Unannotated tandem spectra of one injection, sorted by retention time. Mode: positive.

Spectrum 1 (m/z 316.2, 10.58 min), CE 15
85.0, 100
86.0, 28
96.1, 17
106.1, 56
116.0, 32
136.0, 41
140.9, 19
141.9, 19
151.0, 26
151.0, 50
178.1, 24
187.3, 37
190.0, 22
190.1, 20
191.2, 48
217.2, 22
218.1, 27
237.0, 31
257.2, 37
257.2, 24
270.7, 20
278.0, 60

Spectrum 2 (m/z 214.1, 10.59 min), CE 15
99.0, 11
102.0, 100
102.2, 30
127.0, 22
130.1, 36
153.1, 20
156.1, 23
159.1, 21
172.1, 13
176.0, 8
184.0, 14
207.3, 10
214.1, 16
214.2, 37

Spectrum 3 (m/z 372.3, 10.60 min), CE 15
84.1, 1
85.0, 25
86.0, 1
95.1, 1
109.1, 1
144.1, 7
211.2, 2
313.2, 10
314.2, 3
372.3, 100
372.4, 2

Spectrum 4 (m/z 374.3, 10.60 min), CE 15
81.1, 2
84.1, 4
85.0, 59
86.0, 15
87.0, 4
87.0, 2
95.1, 6
123.1, 3
129.1, 3
144.1, 9
145.1, 10
146.1, 3
211.2, 5
212.2, 3
255.2, 6
313.2, 2
314.2, 30
315.2, 10
374.3, 100

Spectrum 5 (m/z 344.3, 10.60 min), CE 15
85.0, 83
95.1, 12
123.1, 9
131.2, 10
147.3, 11
193.4, 7
216.5, 29
222.5, 27
238.8, 10
245.8, 15
252.6, 14
264.2, 10
277.2, 9
278.3, 9
285.2, 8
285.2, 14
285.2, 9
311.0, 8
328.8, 16
344.1, 7
344.3, 100
344.3, 14

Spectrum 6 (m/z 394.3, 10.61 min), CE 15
68.4, 7
97.1, 7
161.0, 7
166.1, 7
172.2, 11
177.6, 10
179.0, 8
233.1, 14
234.5, 6
279.5, 7
289.4, 6
316.1, 16
321.7, 6
321.8, 6
335.2, 40
335.2, 100
336.2, 16
337.0, 10
337.2, 13
355.2, 6
373.3, 16
394.3, 32

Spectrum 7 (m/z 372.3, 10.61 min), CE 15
84.1, 1
85.0, 35
86.0, 1
95.1, 1
144.1, 8
211.2, 2
313.2, 15
314.2, 3
372.3, 100
372.4, 4

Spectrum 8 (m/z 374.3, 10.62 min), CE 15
84.1, 3
85.0, 68
86.0, 18
87.0, 3
144.1, 12
145.1, 9
211.2, 2
212.2, 4
230.2, 2
313.2, 3
314.2, 22
315.2, 8
374.3, 100

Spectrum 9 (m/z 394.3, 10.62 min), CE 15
51.8, 7
58.1, 5
84.9, 4
138.0, 7
173.0, 12
182.8, 3
239.1, 15
265.2, 4
274.7, 30
335.2, 100
335.2, 42
335.4, 6
336.2, 35
350.6, 5
352.1, 3
373.7, 6
374.1, 5
394.3, 5

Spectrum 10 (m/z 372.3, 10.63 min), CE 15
84.1, 2
85.0, 46
86.0, 2
95.1, 2
144.1, 11
211.2, 2
313.2, 18
314.2, 3
372.3, 100
372.4, 5
372.4, 2

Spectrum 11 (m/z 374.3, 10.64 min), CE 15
85.0, 69
86.0, 23
87.0, 5
95.1, 3
144.1, 14
145.1, 9
211.2, 2
212.2, 4
313.2, 5
314.2, 26
315.2, 9
374.3, 100

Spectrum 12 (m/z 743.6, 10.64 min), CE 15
313.2, 4
372.3, 100
373.3, 23
374.3, 3

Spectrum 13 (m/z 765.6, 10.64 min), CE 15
335.2, 100
336.2, 17
394.3, 82
395.3, 16
765.6, 6

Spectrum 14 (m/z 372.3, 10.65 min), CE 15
84.1, 2
85.0, 46
86.0, 2
95.1, 2
144.1, 11
211.2, 2
313.2, 20
314.2, 4
372.3, 100
372.4, 5
372.4, 2

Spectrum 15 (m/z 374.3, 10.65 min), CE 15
81.1, 2
85.0, 68
86.0, 20
87.0, 2
95.1, 3
144.1, 16
145.1, 6
212.2, 2
212.2, 2
313.2, 3
314.2, 25
315.2, 10
374.3, 100

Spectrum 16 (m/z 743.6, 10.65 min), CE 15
313.2, 4
372.3, 100
373.3, 22

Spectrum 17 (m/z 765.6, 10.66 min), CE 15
335.2, 100
336.2, 22
337.2, 4
394.3, 68
395.3, 19
765.6, 6

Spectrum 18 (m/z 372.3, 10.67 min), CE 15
84.1, 2
85.0, 43
86.0, 2
95.1, 2
144.1, 10
211.2, 2
313.2, 19
314.2, 4
372.3, 100
372.4, 5
372.4, 1

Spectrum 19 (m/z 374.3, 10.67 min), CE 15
84.1, 4
85.0, 70
85.1, 2
86.0, 18
87.0, 5
95.1, 3
144.1, 18
145.1, 8
211.2, 2
212.2, 3
313.2, 4
314.2, 21
315.2, 12
374.3, 100

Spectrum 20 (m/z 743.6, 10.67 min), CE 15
313.2, 3
372.3, 100
373.3, 25
374.3, 3

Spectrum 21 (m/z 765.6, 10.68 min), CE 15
335.2, 100
336.2, 22
394.3, 76
395.3, 15
765.6, 5

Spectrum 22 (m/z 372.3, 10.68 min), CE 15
84.1, 1
85.0, 36
86.0, 1
95.1, 1
144.1, 9
211.2, 2
313.2, 15
314.2, 3
372.3, 100
372.4, 4

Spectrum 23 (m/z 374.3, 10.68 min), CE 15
84.1, 3
85.0, 78
86.0, 23
87.0, 4
144.1, 18
145.1, 10
212.2, 4
313.2, 5
314.2, 25
315.2, 7
374.3, 100

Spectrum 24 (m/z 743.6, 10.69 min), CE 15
313.2, 4
372.3, 100
373.3, 24
374.3, 4

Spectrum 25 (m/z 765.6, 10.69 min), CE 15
335.2, 100
336.2, 22
394.3, 86
395.3, 18
396.3, 4
765.6, 7

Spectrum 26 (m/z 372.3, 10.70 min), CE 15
84.1, 1
85.0, 30
86.0, 1
95.1, 1
144.1, 6
211.2, 2
313.2, 12
314.2, 3
372.3, 100
372.4, 3

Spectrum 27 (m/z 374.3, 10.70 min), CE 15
69.1, 3
82.1, 3
84.1, 3
85.0, 84
86.0, 25
87.0, 3
95.1, 4
144.1, 14
145.1, 8
230.2, 3
313.2, 4
314.2, 35
315.2, 7
374.3, 100

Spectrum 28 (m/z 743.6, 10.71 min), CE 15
85.0, 3
372.3, 100
373.3, 21
374.3, 3

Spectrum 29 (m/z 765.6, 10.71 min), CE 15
335.2, 100
336.2, 18
337.2, 3
394.3, 76
395.3, 14
765.6, 3

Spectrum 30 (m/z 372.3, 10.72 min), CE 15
84.1, 1
85.0, 26
86.0, 1
95.1, 1
144.1, 7
211.2, 1
313.2, 10
314.2, 2
372.3, 100
372.4, 2

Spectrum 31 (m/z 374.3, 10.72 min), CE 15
84.1, 3
85.0, 60
85.1, 4
86.0, 13
87.0, 3
89.1, 2
95.1, 2
95.1, 2
96.1, 3
110.1, 2
130.1, 2
144.1, 12
145.1, 10
211.2, 3
212.2, 3
237.1, 3
313.2, 2
314.2, 26
315.2, 8
374.3, 100

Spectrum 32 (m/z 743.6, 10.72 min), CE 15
85.0, 6
313.2, 3
372.3, 100
373.3, 26
374.3, 4

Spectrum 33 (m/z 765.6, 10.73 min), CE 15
206.9, 5
223.1, 9
267.9, 4
334.6, 7
335.2, 100
335.6, 3
335.9, 5
336.2, 31
336.2, 8
394.3, 90
395.3, 15
439.0, 4
523.6, 4
695.3, 4
765.6, 6

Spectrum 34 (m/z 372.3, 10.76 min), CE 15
85.0, 25
86.0, 1
144.1, 6
211.2, 2
229.2, 1
313.2, 10
314.2, 1
314.2, 1
372.3, 100

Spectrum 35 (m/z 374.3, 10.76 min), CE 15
71.1, 7
81.1, 6
85.0, 54
86.0, 56
95.1, 9
96.1, 17
114.0, 7
121.0, 7
153.0, 7
155.9, 6
195.0, 11
212.2, 8
255.8, 8
290.8, 6
298.1, 6
312.9, 6
313.2, 6
314.2, 35
316.2, 8
374.0, 6
374.3, 100
374.3, 29

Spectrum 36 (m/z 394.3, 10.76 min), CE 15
85.0, 18
141.9, 16
157.0, 13
184.0, 26
192.8, 13
197.0, 100
202.8, 23
225.8, 45
255.1, 40
255.1, 28
260.9, 16
279.1, 20
293.2, 35
295.1, 10
312.3, 12
319.3, 14
328.6, 18
334.1, 13
335.2, 87
336.2, 26
354.9, 12
367.3, 22

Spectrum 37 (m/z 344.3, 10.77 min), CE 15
58.1, 9
83.0, 18
85.0, 75
85.8, 12
98.1, 11
126.0, 17
161.1, 11
171.1, 8
213.1, 11
228.9, 9
235.1, 11
243.2, 10
255.2, 39
259.1, 11
272.0, 8
285.2, 36
286.2, 17
286.2, 10
300.2, 10
344.3, 100
344.3, 8
344.3, 10

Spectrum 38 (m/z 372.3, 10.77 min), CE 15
85.0, 23
86.0, 1
144.1, 5
211.2, 2
229.2, 1
313.2, 10
314.2, 1
372.3, 100

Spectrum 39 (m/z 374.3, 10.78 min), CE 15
81.1, 10
84.1, 12
85.0, 86
86.0, 37
119.0, 10
119.1, 18
121.0, 10
121.0, 13
122.0, 8
123.1, 8
137.1, 6
144.1, 10
145.1, 10
145.1, 17
157.0, 12
179.0, 13
195.0, 19
255.1, 13
256.1, 6
314.2, 20
315.2, 6
374.3, 100

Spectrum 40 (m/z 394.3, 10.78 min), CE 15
75.0, 42
84.1, 48
144.1, 32
145.1, 32
171.9, 39
195.0, 56
213.1, 79
236.8, 69
240.1, 34
240.2, 100
246.0, 32
251.1, 31
279.2, 86
285.0, 34
294.8, 20
311.2, 27
335.2, 66
335.2, 85
336.2, 25

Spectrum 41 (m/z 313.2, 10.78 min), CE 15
78.2, 36
114.9, 34
115.9, 44
127.9, 25
133.9, 48
135.1, 27
148.8, 27
155.1, 30
156.9, 23
159.0, 27
160.9, 23
163.1, 30
187.0, 50
214.9, 36
215.9, 79
271.3, 29
285.2, 100
297.2, 24

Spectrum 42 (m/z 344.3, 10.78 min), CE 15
67.0, 11
84.1, 29
85.0, 92
117.1, 12
129.9, 6
165.0, 13
179.1, 18
183.9, 24
200.1, 5
203.1, 9
216.7, 6
227.2, 12
246.0, 9
255.2, 53
266.1, 8
268.8, 12
282.3, 9
285.2, 13
286.2, 6
302.3, 9
330.1, 9
344.3, 100

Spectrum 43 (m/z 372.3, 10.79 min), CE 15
81.1, 1
84.1, 1
85.0, 35
86.0, 3
144.1, 7
211.2, 2
229.2, 2
313.2, 13
314.2, 4
372.3, 100

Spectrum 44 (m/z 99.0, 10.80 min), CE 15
61.0, 100

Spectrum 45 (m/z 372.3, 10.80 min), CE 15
84.1, 2
85.0, 29
86.0, 2
95.1, 1
129.1, 1
144.1, 5
211.2, 1
255.2, 1
313.2, 11
314.2, 1
372.3, 100
372.3, 1

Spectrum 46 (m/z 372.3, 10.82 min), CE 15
67.0, 1
85.0, 29
86.0, 1
95.1, 1
109.1, 1
144.1, 7
179.0, 2
313.2, 5
314.2, 3
372.3, 100

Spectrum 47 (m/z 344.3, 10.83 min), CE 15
67.3, 12
85.0, 9
85.0, 18
89.1, 20
99.6, 9
144.1, 24
192.1, 13
225.1, 11
241.2, 10
246.8, 9
251.9, 11
254.1, 10
258.9, 11
283.3, 37
283.4, 13
285.2, 14
286.2, 15
287.1, 9
289.2, 12
312.3, 11
330.6, 9
344.3, 100

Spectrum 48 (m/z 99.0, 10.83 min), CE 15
50.2, 100

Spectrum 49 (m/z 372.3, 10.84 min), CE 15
85.0, 34
86.0, 1
129.1, 1
144.1, 6
211.2, 1
313.2, 13
314.2, 2
372.3, 100

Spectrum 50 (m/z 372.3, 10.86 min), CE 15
84.1, 1
85.0, 37
85.1, 1
86.0, 2
95.1, 1
144.1, 7
212.2, 2
313.2, 9
314.2, 1
342.8, 1
372.3, 100

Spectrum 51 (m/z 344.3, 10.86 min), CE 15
85.0, 46
86.0, 13
97.1, 24
100.0, 22
108.2, 25
115.8, 46
133.3, 16
144.1, 12
147.1, 54
156.2, 15
187.2, 32
196.4, 12
199.0, 17
285.2, 18
296.4, 24
299.0, 13
303.1, 16
315.9, 23
316.4, 18
331.7, 15
344.3, 100
344.7, 13

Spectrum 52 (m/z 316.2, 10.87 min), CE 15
85.1, 43
85.1, 50
112.6, 46
117.1, 42
127.9, 36
128.9, 32
129.0, 62
172.9, 58
182.0, 43
186.0, 47
186.9, 37
196.0, 37
197.1, 34
218.1, 51
241.4, 50
258.1, 47
291.6, 41
295.3, 57
295.8, 74
301.2, 30
316.2, 41
316.3, 100

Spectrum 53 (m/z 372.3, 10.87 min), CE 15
85.0, 25
86.0, 1
95.1, 1
144.1, 5
211.2, 1
313.2, 10
314.2, 2
315.2, 1
331.2, 1
372.3, 100

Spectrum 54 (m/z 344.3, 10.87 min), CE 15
85.0, 100
89.1, 18
95.1, 34
100.1, 18
118.0, 15
144.1, 18
181.8, 15
184.2, 15
185.1, 37
199.9, 17
226.8, 32
229.1, 32
257.2, 40
271.1, 17
285.2, 32
285.2, 17
285.2, 35
304.1, 17
309.1, 23
344.0, 18
344.3, 59
344.3, 25

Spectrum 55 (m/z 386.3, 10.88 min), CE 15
81.1, 5
85.0, 47
85.1, 2
86.2, 7
109.1, 5
144.1, 3
144.1, 2
179.0, 9
180.0, 3
187.1, 3
196.0, 4
229.1, 3
261.3, 3
269.2, 4
285.2, 22
286.2, 3
287.2, 2
311.8, 4
327.3, 3
347.2, 3
380.1, 2
386.3, 100

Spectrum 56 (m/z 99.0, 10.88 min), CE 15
67.9, 100

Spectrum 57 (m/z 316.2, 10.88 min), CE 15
85.0, 100
86.5, 24
106.1, 34
114.0, 36
124.9, 64
125.9, 42
127.9, 41
132.0, 84
147.0, 55
148.1, 27
164.0, 57
165.1, 32
173.1, 61
190.9, 36
214.1, 59
220.7, 32
235.9, 51
275.1, 41
278.2, 35
287.2, 39
316.1, 53
316.3, 43

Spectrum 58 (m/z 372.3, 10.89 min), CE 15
60.1, 1
67.0, 1
85.0, 27
86.0, 2
129.1, 1
144.1, 5
196.0, 1
211.2, 2
229.2, 1
307.0, 1
313.2, 9
314.2, 3
315.2, 1
361.9, 1
372.3, 100

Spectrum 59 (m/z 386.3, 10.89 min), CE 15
85.0, 63
86.0, 3
102.1, 3
109.1, 4
112.1, 3
132.4, 3
144.1, 4
147.0, 3
151.0, 3
179.0, 3
233.1, 4
240.7, 3
249.4, 4
263.3, 3
285.2, 17
286.2, 3
326.1, 3
327.2, 4
327.3, 8
344.3, 3
346.3, 6
386.3, 100

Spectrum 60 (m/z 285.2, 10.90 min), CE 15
78.9, 23
82.1, 16
85.0, 17
85.0, 30
116.0, 18
119.0, 11
157.1, 11
158.1, 18
170.1, 15
181.9, 21
184.0, 16
197.0, 15
199.1, 16
201.0, 15
202.9, 12
214.1, 15
225.1, 16
241.1, 24
258.1, 26
285.2, 18
285.2, 100
285.2, 30

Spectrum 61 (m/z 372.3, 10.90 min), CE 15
57.1, 1
85.0, 32
86.0, 3
95.1, 2
144.1, 8
174.7, 1
179.0, 2
211.2, 2
229.2, 2
313.2, 7
314.2, 4
336.4, 1
372.3, 100

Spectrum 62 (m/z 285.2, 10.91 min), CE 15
68.0, 54
88.1, 37
109.1, 36
111.9, 32
119.0, 31
149.0, 69
153.0, 42
169.9, 50
172.1, 35
173.1, 49
174.9, 36
176.9, 100
181.1, 52
184.0, 53
202.1, 36
227.2, 56
241.1, 58
241.1, 36
267.1, 47
269.1, 57
285.2, 50
285.3, 36

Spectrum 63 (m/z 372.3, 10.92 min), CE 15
71.1, 1
81.1, 1
84.1, 2
85.0, 23
85.1, 2
87.0, 1
103.1, 1
142.9, 1
144.1, 10
179.0, 1
211.2, 1
229.2, 1
231.3, 1
249.8, 1
302.4, 1
305.9, 1
312.1, 1
313.2, 10
314.2, 3
340.2, 1
361.1, 1
372.3, 100

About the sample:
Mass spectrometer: Waters SYNAPT G2-S
